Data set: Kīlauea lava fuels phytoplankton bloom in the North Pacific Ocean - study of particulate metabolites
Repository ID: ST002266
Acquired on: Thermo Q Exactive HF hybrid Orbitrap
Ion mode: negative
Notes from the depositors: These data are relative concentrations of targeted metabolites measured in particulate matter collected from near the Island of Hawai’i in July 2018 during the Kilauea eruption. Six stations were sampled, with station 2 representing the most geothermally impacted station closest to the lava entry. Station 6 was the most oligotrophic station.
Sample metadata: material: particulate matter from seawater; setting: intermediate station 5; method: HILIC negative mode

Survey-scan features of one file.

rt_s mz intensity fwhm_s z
756 111.0189 6.1e4 10 -
757 117.0397 2.4e5 151 -
757 60.9667 1.2e5 19 -
757 222.9300 6.7e4 6 -
758 88.0392 1.1e5 7 -
758 210.9381 9.0e4 10 -
758 228.0700 7.0e4 46 -
758 111.9258 6.8e4 5 -
759 131.0340 1.7e5 15 -
760 237.0617 1.6e5 6 -
760 95.9566 6.2e4 27 -
760 154.9467 5.9e4 12 -
761 61.0083 1.0e5 32 -
762 157.0003 8.6e4 38 -
763 61.0020 2.7e5 14 -
763 148.1124 5.5e4 9 -
763 60.9799 9.4e4 8 -
763 60.9755 8.7e4 43 -
763 126.9026 4.8e4 14 -
764 108.9364 2.4e5 16 -
765 185.0449 6.4e4 8 -
765 110.9841 6.4e4 6 -
765 129.0548 6.2e4 7 -
765 136.8907 5.8e4 11 -
766 193.9728 7.9e4 49 -
769 140.9646 1.1e5 33 -
770 168.9245 7.4e4 9 -
771 60.8694 3.3e5 17 -
771 199.1698 6.8e4 7 -
771 136.9786 5.9e4 20 -
771 263.9121 5.7e4 8 -
771 312.8966 4.8e4 5 -
772 155.9996 2.6e5 181 -
772 60.9578 1.2e5 9 -
772 311.8976 9.7e4 23 -
772 306.0500 8.4e4 8 -
772 118.0403 6.4e4 5 -
772 175.0305 5.5e4 21 -
773 135.9817 1.1e5 43 -
773 61.0075 1.1e5 30 -
773 170.9962 5.1e4 11 -
774 162.9761 9.3e4 42 -
774 230.9548 6.7e4 12 -
774 138.0188 4.7e4 15 -
775 60.9789 9.1e4 10 -
775 103.0389 7.1e4 10 -
775 146.0450 5.3e4 12 -
776 60.9730 1.1e5 83 -
778 224.9185 7.1e4 43 -
778 84.0079 7.7e4 32 -
778 210.9382 6.4e4 25 -
779 150.9496 2.9e5 42 -
779 165.0186 1.6e5 15 -
779 94.9631 1.0e5 38 -
779 171.0058 9.4e4 8 -
779 164.9388 7.3e4 26 -
779 212.8724 5.7e4 4 -
780 107.0352 1.9e5 8 -
780 129.0911 1.0e5 30 -
780 284.2678 6.9e4 11 -
780 211.2816 5.7e4 8 -
781 132.0557 1.1e5 9 -
781 91.0290 9.7e4 12 -
781 129.0548 6.4e4 15 -
782 89.0232 6.7e4 32 -
782 117.0910 4.7e4 6 -
783 61.0069 1.0e5 53 -
784 120.0371 1.5e5 6 -
784 351.0940 8.4e4 7 -
784 218.9695 5.4e4 6 -
784 157.0117 5.3e4 8 -
785 73.0283 2.9e5 9 -
785 102.0265 1.2e5 8 -
785 85.0283 8.3e4 22 -
785 118.0404 7.3e4 8 -
785 161.0236 7.2e4 5 -
785 310.8979 7.1e4 11 -
785 168.9244 6.3e4 6 -
787 108.9363 2.3e5 24 -
787 606.0753 9.0e4 6 -
788 214.0802 2.4e5 33 -
788 421.0759 1.3e5 8 -
788 157.9971 8.6e4 11 -
789 157.1226 2.5e5 176 -
789 199.1699 5.6e4 8 -
789 355.3830 5.2e4 7 -
789 98.0236 7.6e4 10 -
789 170.9963 6.7e4 7 -
789 212.0173 5.4e4 12 -
790 323.0291 2.3e5 9 -
790 61.0107 1.1e5 7 -
790 154.9466 4.9e4 7 -
791 114.9352 3.0e5 22 -
791 212.8725 6.5e4 11 -
792 157.0150 3.0e5 124 -
792 311.3982 6.2e4 7 -
793 147.0291 1.5e5 16 -
793 61.0031 1.1e5 7 -
793 103.0389 7.2e4 24 -
794 101.0233 1.5e5 13 -
794 263.9122 4.6e4 5 -
795 109.0397 1.2e5 21 -
795 145.0133 1.0e5 7 -
795 162.9761 8.4e4 53 -
795 313.3976 7.4e4 18 -
795 167.9966 6.6e4 5 -
795 60.9776 6.2e4 5 -
795 267.0722 5.3e4 12 -
796 87.0076 7.3e4 12 -
797 161.0448 1.1e5 12 -
797 161.9793 7.7e4 20 -
797 85.0284 5.8e4 17 -
798 140.9647 8.6e4 11 -
798 168.9245 6.4e4 14 -
799 60.8694 3.2e5 8 -
799 219.0359 1.1e5 8 -
800 60.9670 1.2e5 14 -
800 193.9728 7.1e4 8 -
800 157.0117 5.0e4 12 -
801 117.0910 5.7e4 15 -
802 160.9785 2.5e5 151 -
802 60.9474 1.9e5 49 -
802 103.9978 7.8e4 36 -
802 199.1699 6.9e4 8 -
803 116.9275 3.3e5 86 -
803 115.0390 1.0e5 91 -
804 60.9795 8.8e4 8 -
804 212.8342 6.5e4 10 -
805 133.0174 1.1e5 35 -
805 311.8975 9.8e4 22 -
805 185.0032 7.3e4 6 -
807 157.9971 8.2e4 24 -
807 169.0977 5.3e4 10 -
808 60.9570 1.5e5 7 -
808 75.0075 1.4e5 34 -
809 114.9351 2.7e5 5 -
809 60.9751 9.7e4 10 -
809 223.7979 6.1e4 5 -
810 284.2680 7.7e4 29 -
810 310.8981 6.3e4 8 -
810 176.8167 5.8e4 6 -
812 174.9405 1.3e5 54 -
813 116.9334 1.9e5 138 -
813 227.7163 1.2e5 61 -
813 190.9183 8.9e4 17 -
813 322.0452 6.8e4 10 -
813 267.0725 5.6e4 6 -
814 115.0754 2.2e5 184 -
814 89.0232 7.9e4 23 -
814 84.0079 7.2e4 34 -
815 349.3815 5.4e4 6 -
816 60.8694 2.9e5 7 -
816 61.0170 1.7e5 12 -
816 350.8675 1.4e5 56 -
816 176.9562 1.4e5 78 -
816 150.9586 1.4e5 102 -
816 207.9531 9.9e4 31 -
817 161.9793 6.4e4 11 -
818 107.0352 3.4e5 6 -
818 132.0557 1.6e5 6 -
818 109.0396 1.4e5 14 -
818 118.0402 8.1e4 8 -
818 98.0236 7.2e4 10 -
818 138.0188 5.9e4 9 -
819 115.0026 1.2e5 28 -
819 168.9245 5.9e4 7 -
820 121.0285 2.9e5 12 -
820 222.9299 1.0e5 22 -
820 61.0368 7.8e4 17 -
821 214.0801 2.3e5 30 -
821 127.8963 1.6e5 92 -
821 171.1384 9.6e4 78 -
821 61.0086 9.6e4 52 -
822 60.9756 1.0e5 42 -
822 112.9845 9.5e4 23 -
822 223.7980 6.2e4 17 -
823 103.9884 1.1e5 39 -
823 218.9696 7.7e4 36 -
824 61.0164 1.1e5 4 -
825 60.9670 1.2e5 22 -
825 60.9746 8.6e4 19 -
826 181.0137 9.4e4 7 -
826 208.9408 7.9e4 13 -
827 61.0270 2.0e5 107 -
827 211.2816 8.2e4 4 -
827 212.8344 7.8e4 10 -
827 122.9510 5.7e4 9 -
828 108.9364 2.6e5 49 -
828 143.0705 4.4e4 6 -
829 89.0232 1.2e5 12 -
829 133.0174 1.0e5 17 -
830 118.9652 1.4e5 24 -
830 60.9795 1.0e5 29 -
832 148.1124 7.0e4 13 -
832 168.9244 6.5e4 16 -
833 213.0736 2.5e5 8 -
833 259.0135 9.1e4 7 -
834 60.9570 1.5e5 23 -
834 60.9739 1.3e5 94 -
834 228.0702 6.9e4 11 -
